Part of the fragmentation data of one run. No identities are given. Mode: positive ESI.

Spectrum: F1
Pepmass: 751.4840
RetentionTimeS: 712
Ion m/z|rel. int.
751.491|1.000
722.497|0.073
703.900|0.066
684.757|0.063
669.939|0.076
666.243|0.063
659.119|0.118
637.321|0.082
605.780|0.118
583.298|0.063
500.397|0.082
464.404|0.063
432.242|0.069
415.312|0.069
356.146|0.063
280.128|0.124
123.041|0.063
93.033|0.088

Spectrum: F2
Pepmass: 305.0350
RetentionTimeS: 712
Ion m/z|rel. int.
275.162|0.568
265.018|0.432
265.009|0.568
249.147|0.568
249.003|1.000
235.151|0.972
235.143|0.545
235.125|0.613
234.142|0.454
223.075|0.659
222.132|0.863
219.114|0.795
219.017|0.500
207.107|0.432
193.098|0.409
179.127|0.409
135.115|0.409
135.022|0.613

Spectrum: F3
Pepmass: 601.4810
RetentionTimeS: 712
Ion m/z|rel. int.
554.374|0.420
518.283|0.448
516.160|0.350
514.378|0.350
509.142|0.336
501.339|0.559
393.351|0.448
387.315|0.350
369.185|0.839
359.305|0.364
341.003|0.587
304.146|0.336
293.207|0.336
292.207|1.000
287.172|0.587
284.112|0.420
275.131|0.308
149.027|0.601

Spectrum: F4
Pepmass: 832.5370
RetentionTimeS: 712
Ion m/z|rel. int.
832.530|1.000
811.505|0.199
809.779|0.176
774.527|0.474
697.200|0.164
656.460|0.720
647.452|0.263
641.075|0.181
562.693|0.140
475.217|0.293
391.216|0.164
356.091|0.252
356.071|0.327
355.091|0.152
355.066|0.392
295.103|0.386
177.112|0.193
101.073|0.146

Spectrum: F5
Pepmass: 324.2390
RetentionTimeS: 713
Ion m/z|rel. int.
306.227|0.189
284.303|0.189
284.295|0.442
283.049|0.997
266.996|1.000
265.019|0.825
253.090|0.227
242.248|0.303
234.135|0.174
191.109|0.197
186.180|0.182
184.118|0.265
183.192|0.182
149.055|0.174
141.100|0.182
139.047|0.167
121.108|0.295
88.070|0.174

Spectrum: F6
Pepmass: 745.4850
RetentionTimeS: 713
Ion m/z|rel. int.
745.483|1.000
723.376|0.071
715.464|0.071
709.718|0.074
680.250|0.129
672.920|0.093
645.350|0.162
604.514|0.066
594.043|0.102
582.182|0.118
548.493|0.071
527.350|0.063
525.184|0.091
427.134|0.071
383.261|0.198
345.163|0.080
269.253|0.077
167.118|0.060

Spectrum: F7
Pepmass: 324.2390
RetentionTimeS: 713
Ion m/z|rel. int.
295.230|0.191
284.300|1.000
284.055|0.220
283.262|0.195
283.064|0.302
283.050|0.539
268.029|0.137
268.007|0.183
267.013|0.373
266.999|0.784
265.192|0.203
251.003|0.150
250.967|0.174
242.253|0.312
226.167|0.174
198.131|0.178
193.133|0.278
107.086|0.195

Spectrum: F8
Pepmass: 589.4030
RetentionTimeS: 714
Ion m/z|rel. int.
589.409|1.000
558.441|0.191
558.415|0.178
554.887|0.195
548.425|0.170
510.355|0.116
507.299|0.120
495.299|0.112
468.285|0.149
461.228|0.116
457.357|0.182
415.378|0.124
390.225|0.108
321.206|0.104
240.092|0.145
228.190|0.174
221.084|0.158
103.059|0.286

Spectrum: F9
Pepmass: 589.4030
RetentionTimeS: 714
Ion m/z|rel. int.
562.586|0.733
554.356|1.000
489.137|0.933
459.153|0.867
411.209|0.867
401.216|0.800
376.313|0.967
373.290|0.700
373.222|0.700
354.991|0.833
349.205|0.967
335.180|0.900
287.149|0.700
275.123|0.833
227.024|0.733
171.120|0.967
158.964|0.800
89.063|0.933

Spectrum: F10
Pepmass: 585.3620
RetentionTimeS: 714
Ion m/z|rel. int.
563.339|1.000
490.902|0.437
485.390|0.509
451.368|0.746
439.320|0.800
407.157|0.891
391.287|0.509
372.216|0.400
368.907|0.382
336.223|0.709
290.297|0.473
273.012|0.382
239.855|0.418
214.122|0.455
131.070|0.400
107.974|0.873
91.075|0.455
89.064|0.545

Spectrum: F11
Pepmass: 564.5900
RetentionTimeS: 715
Ion m/z|rel. int.
529.049|0.233
511.449|0.187
507.413|0.200
477.400|0.207
442.807|0.520
441.798|1.000
421.254|0.147
411.253|0.187
335.248|0.200
257.164|0.227
255.088|0.160
239.246|0.140
205.116|0.153
176.114|0.160
165.047|0.160
153.064|0.340
124.121|0.327
97.103|0.147

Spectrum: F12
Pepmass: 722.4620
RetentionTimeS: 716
Ion m/z|rel. int.
722.472|1.000
683.408|0.099
663.516|0.088
663.411|0.082
663.383|0.069
544.375|0.074
533.880|0.071
499.678|0.102
483.380|0.124
459.826|0.074
404.127|0.093
393.042|0.082
391.328|0.173
391.141|0.080
380.194|0.126
368.399|0.071
224.956|0.107
115.073|0.069

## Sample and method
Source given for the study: cover crops
Preparation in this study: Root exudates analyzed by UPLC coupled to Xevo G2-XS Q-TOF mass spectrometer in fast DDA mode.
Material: root exudate
Project: CoverCrop RootExudates LCMS/MS DDA
Tags: cover crops
Accession: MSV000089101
